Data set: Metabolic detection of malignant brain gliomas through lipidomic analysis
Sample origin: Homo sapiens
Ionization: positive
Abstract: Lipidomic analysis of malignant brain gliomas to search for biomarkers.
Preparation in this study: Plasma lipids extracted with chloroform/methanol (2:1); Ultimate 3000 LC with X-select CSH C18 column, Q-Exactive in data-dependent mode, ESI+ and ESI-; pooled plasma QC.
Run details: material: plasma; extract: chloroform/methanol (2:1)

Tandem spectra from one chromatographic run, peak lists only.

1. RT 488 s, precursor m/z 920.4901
|m/z (Th)|RelativeIntensity|
|:---|:---|
|86.0970|56|
|125.0000|13|
|146.9816|71|
|184.0733|99|
|597.4849|44|
|598.4860|9|
|669.4412|5|
|793.4302|9|
|852.5039|100|
|853.5092|36|

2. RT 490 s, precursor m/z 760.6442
|m/z (Th)|RelativeIntensity|
|:---|:---|
|86.0970|21|
|88.1128|5|
|124.9998|11|
|184.0733|100|
|185.0768|17|
|186.0780|4|
|295.2274|6|
|331.2481|5|
|367.3360|14|
|385.3474|12|

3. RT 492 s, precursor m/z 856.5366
|m/z (Th)|RelativeIntensity|
|:---|:---|
|60.0815|3|
|86.0969|18|
|104.1074|2|
|125.0000|10|
|146.9819|3|
|184.0732|100|
|185.0768|5|
|856.5280|8|

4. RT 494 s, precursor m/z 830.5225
|m/z (Th)|RelativeIntensity|
|:---|:---|
|60.0815|3|
|71.0737|1|
|86.0970|17|
|104.1072|1|
|125.0000|10|
|184.0732|100|
|185.0770|3|
|830.5221|10|

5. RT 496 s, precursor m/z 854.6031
|m/z (Th)|RelativeIntensity|
|:---|:---|
|60.0815|4|
|71.0735|2|
|86.0970|18|
|104.1073|2|
|124.9999|10|
|184.0732|100|
|185.0765|3|
|854.6047|14|

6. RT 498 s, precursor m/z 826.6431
|m/z (Th)|RelativeIntensity|
|:---|:---|
|59.0611|1|
|60.0815|4|
|86.0969|18|
|104.1074|2|
|124.9999|9|
|184.0731|100|
|185.0766|4|
|264.2679|6|
|768.5887|13|
|769.5955|4|

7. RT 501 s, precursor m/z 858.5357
|m/z (Th)|RelativeIntensity|
|:---|:---|
|60.0815|4|
|71.0736|1|
|86.0970|20|
|87.1001|1|
|104.1073|1|
|124.9999|11|
|184.0732|100|
|185.0766|8|
|186.0777|2|
|858.5290|8|

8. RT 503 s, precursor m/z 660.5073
|m/z (Th)|RelativeIntensity|
|:---|:---|
|59.0612|100|
|95.0861|3|
|118.0501|4|
|252.2325|8|
|512.4438|15|
|513.4474|5|
|526.4396|21|
|527.4409|8|
|584.3972|8|
|588.4587|7|

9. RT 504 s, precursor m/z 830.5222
|m/z (Th)|RelativeIntensity|
|:---|:---|
|59.0612|3|
|60.0815|4|
|86.0969|18|
|104.1073|2|
|125.0000|10|
|184.0732|100|
|185.0777|3|
|772.5854|4|
|830.5188|3|

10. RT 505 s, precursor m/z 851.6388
|m/z (Th)|RelativeIntensity|
|:---|:---|
|59.0610|1|
|60.0815|3|
|71.0735|1|
|86.0969|17|
|104.1071|2|
|124.9999|10|
|184.0732|100|
|185.0762|3|
|794.6105|2|
|851.6417|4|

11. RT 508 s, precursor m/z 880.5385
|m/z (Th)|RelativeIntensity|
|:---|:---|
|71.0736|1|
|86.0970|19|
|87.1002|1|
|98.9845|1|
|104.1073|2|
|124.9999|11|
|184.0732|100|
|185.0768|7|
|186.0780|1|

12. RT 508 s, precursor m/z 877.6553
|m/z (Th)|RelativeIntensity|
|:---|:---|
|71.0734|1|
|86.0970|17|
|104.1074|1|
|124.9999|10|
|184.0732|100|
|185.0765|3|
|877.6572|5|

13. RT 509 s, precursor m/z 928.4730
|m/z (Th)|RelativeIntensity|
|:---|:---|
|71.0736|3|
|86.0970|22|
|98.9847|1|
|104.1075|1|
|124.9999|13|
|184.0732|100|
|185.0770|5|
|928.4699|10|

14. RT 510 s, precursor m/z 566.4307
|m/z (Th)|RelativeIntensity|
|:---|:---|
|59.0611|3|
|60.0451|1|
|81.0702|1|
|280.2637|4|
|304.2261|1|
|405.3051|1|
|508.4734|5|
|530.4532|23|
|531.4584|6|
|566.4306|100|

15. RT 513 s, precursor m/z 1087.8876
|m/z (Th)|RelativeIntensity|
|:---|:---|
|81.0704|4|
|95.0859|5|
|109.1015|3|
|184.0731|6|
|280.2631|3|
|316.2392|4|
|334.2504|61|
|335.2535|5|
|544.4490|100|
|545.4520|21|

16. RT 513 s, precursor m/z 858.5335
|m/z (Th)|RelativeIntensity|
|:---|:---|
|60.0815|3|
|71.0736|2|
|86.0970|20|
|87.1002|1|
|104.1074|1|
|124.9999|11|
|146.9819|2|
|184.0732|100|
|185.0769|8|
|858.5348|10|

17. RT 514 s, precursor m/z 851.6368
|m/z (Th)|RelativeIntensity|
|:---|:---|
|60.0815|3|
|71.0737|1|
|86.0969|17|
|104.1074|2|
|124.9999|10|
|184.0732|100|
|185.0768|2|
|851.6406|5|

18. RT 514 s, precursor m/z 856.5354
|m/z (Th)|RelativeIntensity|
|:---|:---|
|60.0816|3|
|71.0735|1|
|86.0969|19|
|104.1073|1|
|124.9999|10|
|146.9816|3|
|184.0732|100|
|185.0769|3|
|673.5154|2|
|856.5447|11|

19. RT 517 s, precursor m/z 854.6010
|m/z (Th)|RelativeIntensity|
|:---|:---|
|60.0815|3|
|71.0736|1|
|86.0970|18|
|104.1072|1|
|124.9999|11|
|184.0732|100|
|185.0767|3|
|854.6028|14|

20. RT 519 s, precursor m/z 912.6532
|m/z (Th)|RelativeIntensity|
|:---|:---|
|71.0736|1|
|86.0970|16|
|104.1074|1|
|124.9999|9|
|184.0732|100|
|185.0767|3|
|854.6029|23|
|855.6057|7|

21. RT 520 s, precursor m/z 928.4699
|m/z (Th)|RelativeIntensity|
|:---|:---|
|71.0735|2|
|86.0970|20|
|98.9846|2|
|104.1075|2|
|125.0000|12|
|146.9818|1|
|184.0733|100|
|185.0768|5|
|928.4708|13|

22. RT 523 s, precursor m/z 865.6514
|m/z (Th)|RelativeIntensity|
|:---|:---|
|60.0815|3|
|71.0736|1|
|86.0970|17|
|104.1073|1|
|124.9999|10|
|184.0732|100|
|185.0768|3|
|605.5503|1|
|865.6547|4|

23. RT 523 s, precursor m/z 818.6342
|m/z (Th)|RelativeIntensity|
|:---|:---|
|60.0816|3|
|71.0736|1|
|86.0969|16|
|104.1074|1|
|124.9999|8|
|146.9818|2|
|184.0732|100|
|185.0767|3|
|760.5845|17|
|761.5873|4|

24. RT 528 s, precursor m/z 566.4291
|m/z (Th)|RelativeIntensity|
|:---|:---|
|59.0611|1|
|98.0604|1|
|262.2524|4|
|263.2362|1|
|280.2629|32|
|281.2668|4|
|508.4713|18|
|509.4745|4|
|530.4548|5|
|566.4310|100|

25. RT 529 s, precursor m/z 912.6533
|m/z (Th)|RelativeIntensity|
|:---|:---|
|86.0969|17|
|91.9359|2|
|104.1073|2|
|124.9999|9|
|146.9818|2|
|184.0732|100|
|185.0775|3|
|782.5663|1|
|854.6028|22|
|855.6057|7|

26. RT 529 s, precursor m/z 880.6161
|m/z (Th)|RelativeIntensity|
|:---|:---|
|86.0970|20|
|104.1074|1|
|125.0001|10|
|146.9817|5|
|184.0732|100|
|185.0771|3|
|782.5682|4|
|880.6270|10|

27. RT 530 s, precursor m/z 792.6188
|m/z (Th)|RelativeIntensity|
|:---|:---|
|60.0815|1|
|86.0969|14|
|104.1074|3|
|124.9997|7|
|130.1590|1|
|184.0732|100|
|185.0766|3|
|462.3487|3|
|734.5691|16|
|735.5719|4|

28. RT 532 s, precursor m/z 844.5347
|m/z (Th)|RelativeIntensity|
|:---|:---|
|60.0815|3|
|86.0969|24|
|104.1073|3|
|124.9999|8|
|146.9818|4|
|184.0733|100|
|185.0770|4|
|783.5637|1|
|786.5935|2|
|844.5348|11|

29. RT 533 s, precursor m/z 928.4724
|m/z (Th)|RelativeIntensity|
|:---|:---|
|71.0736|1|
|86.0970|24|
|98.9849|2|
|104.1075|1|
|125.0000|10|
|146.9820|4|
|184.0732|100|
|185.0765|5|
|670.5701|1|
|928.4683|11|

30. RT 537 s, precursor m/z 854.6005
|m/z (Th)|RelativeIntensity|
|:---|:---|
|60.0816|4|
|86.0970|20|
|104.1074|2|
|124.9999|11|
|184.0733|100|
|185.0769|4|
|854.6052|12|

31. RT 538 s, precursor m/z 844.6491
|m/z (Th)|RelativeIntensity|
|:---|:---|
|60.0816|3|
|71.0737|1|
|86.0970|17|
|104.1074|1|
|125.0000|8|
|184.0733|100|
|185.0770|3|
|786.5995|11|
|787.6052|3|

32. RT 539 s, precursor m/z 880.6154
|m/z (Th)|RelativeIntensity|
|:---|:---|
|86.0970|18|
|88.1129|1|
|104.1074|2|
|124.9999|10|
|184.0733|100|
|185.0772|3|
|880.6227|12|

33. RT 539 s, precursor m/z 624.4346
|m/z (Th)|RelativeIntensity|
|:---|:---|
|81.0705|2|
|84.0814|3|
|88.1126|3|
|184.0733|3|
|224.2375|3|
|252.2324|8|
|518.4105|2|
|526.4385|100|
|527.4415|20|
|624.4358|19|

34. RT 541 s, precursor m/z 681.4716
|m/z (Th)|RelativeIntensity|
|:---|:---|
|57.0706|4|
|81.0704|4|
|252.2307|4|
|439.2046|5|
|495.2628|7|
|496.2657|4|
|560.3991|100|
|561.4021|22|
|636.4138|13|
|664.4570|8|

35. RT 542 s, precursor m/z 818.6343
|m/z (Th)|RelativeIntensity|
|:---|:---|
|59.0612|2|
|60.0815|3|
|71.0736|1|
|86.0969|15|
|104.1073|1|
|125.0000|8|
|184.0732|100|
|185.0771|3|
|760.5846|15|
|761.5853|4|

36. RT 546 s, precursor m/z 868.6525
|m/z (Th)|RelativeIntensity|
|:---|:---|
|86.0970|16|
|124.9999|9|
|184.0733|100|
|185.0766|3|
|810.6000|17|
|811.6036|7|

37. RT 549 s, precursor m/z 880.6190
|m/z (Th)|RelativeIntensity|
|:---|:---|
|71.0736|1|
|86.0970|19|
|104.1072|1|
|125.0000|11|
|184.0733|100|
|185.0765|3|
|462.3517|1|
|880.6171|14|

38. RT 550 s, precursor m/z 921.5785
|m/z (Th)|RelativeIntensity|
|:---|:---|
|71.0738|1|
|86.0969|15|
|98.9851|1|
|104.1073|2|
|124.9997|11|
|146.9822|1|
|184.0732|100|
|185.0767|4|
|878.9616|1|
|921.5693|7|

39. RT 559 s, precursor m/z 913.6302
|m/z (Th)|RelativeIntensity|
|:---|:---|
|86.0969|19|
|95.0863|2|
|104.1078|2|
|124.9998|9|
|146.9816|2|
|184.0733|100|
|185.0770|2|
|694.5886|2|
|808.5769|2|
|913.6320|14|

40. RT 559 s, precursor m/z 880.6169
|m/z (Th)|RelativeIntensity|
|:---|:---|
|86.0970|19|
|124.9998|10|
|146.9815|5|
|184.0732|100|
|185.0764|4|
|218.1531|2|
|462.3490|4|
|808.5841|3|
|809.5759|2|
|880.6167|8|

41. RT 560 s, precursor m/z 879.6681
|m/z (Th)|RelativeIntensity|
|:---|:---|
|86.0969|22|
|88.1125|5|
|104.1073|2|
|125.0001|11|
|146.9814|9|
|184.0733|100|
|185.0761|2|
|462.3459|2|
|810.5880|8|
|811.5870|5|

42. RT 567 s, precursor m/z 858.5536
|m/z (Th)|RelativeIntensity|
|:---|:---|
|60.0815|4|
|86.0969|18|
|124.9999|11|
|184.0732|100|
|185.0762|4|
|330.2204|3|
|812.5416|4|
|813.5480|4|
|814.5452|5|
|858.5533|12|

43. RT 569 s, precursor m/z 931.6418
|m/z (Th)|RelativeIntensity|
|:---|:---|
|71.0737|1|
|86.0970|18|
|91.9365|1|
|104.1077|1|
|124.9999|11|
|184.0733|100|
|185.0766|3|
|913.6253|1|
|931.6512|8|

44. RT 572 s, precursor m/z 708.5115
|m/z (Th)|RelativeIntensity|
|:---|:---|
|327.0772|34|
|383.1402|49|
|439.2042|57|
|495.2656|100|
|496.2694|21|
|551.3271|47|
|607.3886|34|
|663.4527|85|
|664.4569|34|
|708.5079|13|

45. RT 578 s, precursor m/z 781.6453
|m/z (Th)|RelativeIntensity|
|:---|:---|
|59.0612|100|
|88.1126|3|
|116.1436|2|
|118.1231|3|
|184.0736|15|
|359.2206|3|
|367.3356|3|
|385.3469|2|
|743.5657|7|
|744.5552|4|

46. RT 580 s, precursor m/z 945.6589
|m/z (Th)|RelativeIntensity|
|:---|:---|
|71.0736|1|
|86.0970|17|
|98.9845|2|
|104.1073|2|
|124.9999|11|
|184.0732|100|
|185.0766|4|
|945.6575|8|

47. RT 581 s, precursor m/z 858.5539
|m/z (Th)|RelativeIntensity|
|:---|:---|
|60.0816|3|
|71.0736|2|
|86.0970|22|
|104.1074|1|
|125.0000|11|
|146.9825|1|
|184.0733|100|
|185.0766|3|
|858.5548|11|

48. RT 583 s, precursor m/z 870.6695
|m/z (Th)|RelativeIntensity|
|:---|:---|
|86.0970|14|
|88.1127|1|
|104.1073|2|
|125.0000|8|
|184.0733|100|
|185.0766|3|
|812.6154|17|
|813.6176|6|

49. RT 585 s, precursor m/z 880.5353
|m/z (Th)|RelativeIntensity|
|:---|:---|
|86.0970|28|
|88.1125|4|
|124.9998|12|
|146.9817|20|
|184.0733|100|
|185.0773|5|
|625.5139|9|
|626.5200|4|
|821.4584|4|
|880.5319|16|

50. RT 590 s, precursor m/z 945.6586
|m/z (Th)|RelativeIntensity|
|:---|:---|
|71.0736|2|
|86.0969|19|
|98.9848|1|
|104.1074|2|
|124.9999|12|
|184.0732|100|
|185.0767|3|
|945.6563|8|

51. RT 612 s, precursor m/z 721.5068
|m/z (Th)|RelativeIntensity|
|:---|:---|
|59.0612|100|
|60.0644|1|
|86.0970|2|
|91.9283|2|
|184.0735|12|
|337.2343|16|
|338.2360|2|

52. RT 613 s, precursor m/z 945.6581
|m/z (Th)|RelativeIntensity|
|:---|:---|
|67.0548|1|
|71.0735|1|
|81.0704|3|
|86.0969|16|
|93.0704|1|
|95.0858|3|
|124.9999|12|
|184.0732|100|
|185.0765|3|
|945.6511|8|

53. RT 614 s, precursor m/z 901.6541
|m/z (Th)|RelativeIntensity|
|:---|:---|
|71.0736|4|
|86.0969|41|
|146.9816|21|
|184.0732|34|
|682.4993|4|
|682.6100|100|
|683.6125|30|
|718.5824|10|
|842.5747|17|
|901.6509|84|

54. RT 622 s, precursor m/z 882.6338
|m/z (Th)|RelativeIntensity|
|:---|:---|
|71.0737|1|
|86.0970|17|
|88.1126|2|
|104.1074|1|
|124.9999|10|
|184.0732|100|
|185.0767|4|
|882.6355|12|

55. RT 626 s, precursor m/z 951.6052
|m/z (Th)|RelativeIntensity|
|:---|:---|
|71.0736|2|
|86.0970|18|
|98.9849|2|
|104.1073|2|
|124.9999|12|
|184.0733|100|
|185.0769|6|

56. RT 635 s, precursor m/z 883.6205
|m/z (Th)|RelativeIntensity|
|:---|:---|
|71.0735|1|
|86.0970|16|
|88.1126|5|
|104.1074|2|
|124.9999|10|
|184.0732|100|
|185.0768|3|
|883.6212|5|

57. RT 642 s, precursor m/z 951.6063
|m/z (Th)|RelativeIntensity|
|:---|:---|
|67.0549|1|
|71.0736|2|
|81.0704|2|
|86.0970|18|
|95.0860|2|
|98.9843|2|
|104.1076|2|
|125.0000|12|
|184.0733|100|
|185.0766|6|

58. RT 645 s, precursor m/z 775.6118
|m/z (Th)|RelativeIntensity|
|:---|:---|
|59.0612|3|
|60.0452|4|
|60.0815|3|
|86.0970|18|
|125.0000|10|
|184.0733|100|
|185.0768|19|
|186.0777|3|
|462.3495|30|
|463.3525|7|

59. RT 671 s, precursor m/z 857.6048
|m/z (Th)|RelativeIntensity|
|:---|:---|
|60.0816|3|
|71.0738|1|
|86.0970|17|
|88.1126|1|
|104.1074|2|
|124.9999|10|
|184.0733|100|
|185.0770|3|
|857.6078|3|

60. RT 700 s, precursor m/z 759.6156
|m/z (Th)|RelativeIntensity|
|:---|:---|
|60.0452|10|
|81.0705|3|
|83.0861|2|
|95.0860|4|
|97.1018|2|
|105.0703|2|
|159.1168|3|
|369.3499|3|
|462.3494|100|
|463.3528|19|

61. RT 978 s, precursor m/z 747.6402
|m/z (Th)|RelativeIntensity|
|:---|:---|
|59.0612|100|
|62.9826|4|
|90.9770|3|
|135.0034|5|
|301.1413|14|
|343.2266|5|
|350.1144|3|
|469.3311|21|
|470.3319|3|
|492.9190|3|

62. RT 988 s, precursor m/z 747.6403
|m/z (Th)|RelativeIntensity|
|:---|:---|
|59.0612|100|
|90.9776|16|
|128.9538|5|
|135.0036|6|
|184.9745|5|
|237.1987|4|
|301.1426|7|
|343.2251|4|
|469.3297|17|
|564.3937|5|

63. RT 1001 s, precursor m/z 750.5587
|m/z (Th)|RelativeIntensity|
|:---|:---|
|80.9482|3|
|88.1126|100|
|89.1161|3|
|90.9772|15|
|128.9540|2|
|146.9724|2|
|158.9635|6|
|172.9796|5|
|226.9519|12|
|240.9674|3|

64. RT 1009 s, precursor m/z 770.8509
|m/z (Th)|RelativeIntensity|
|:---|:---|
|90.9770|80|
|158.9641|57|
|226.9511|100|
|226.9713|6|
|240.9669|6|
|362.9268|28|
|422.6528|5|
|430.9152|34|
|498.9026|7|
|726.8510|5|

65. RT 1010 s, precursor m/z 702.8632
|m/z (Th)|RelativeIntensity|
|:---|:---|
|73.0291|5|
|90.9772|100|
|158.9641|70|
|226.9514|100|
|226.9740|3|
|294.9383|3|
|362.9257|37|
|430.9137|31|
|540.9116|3|
|568.9233|4|
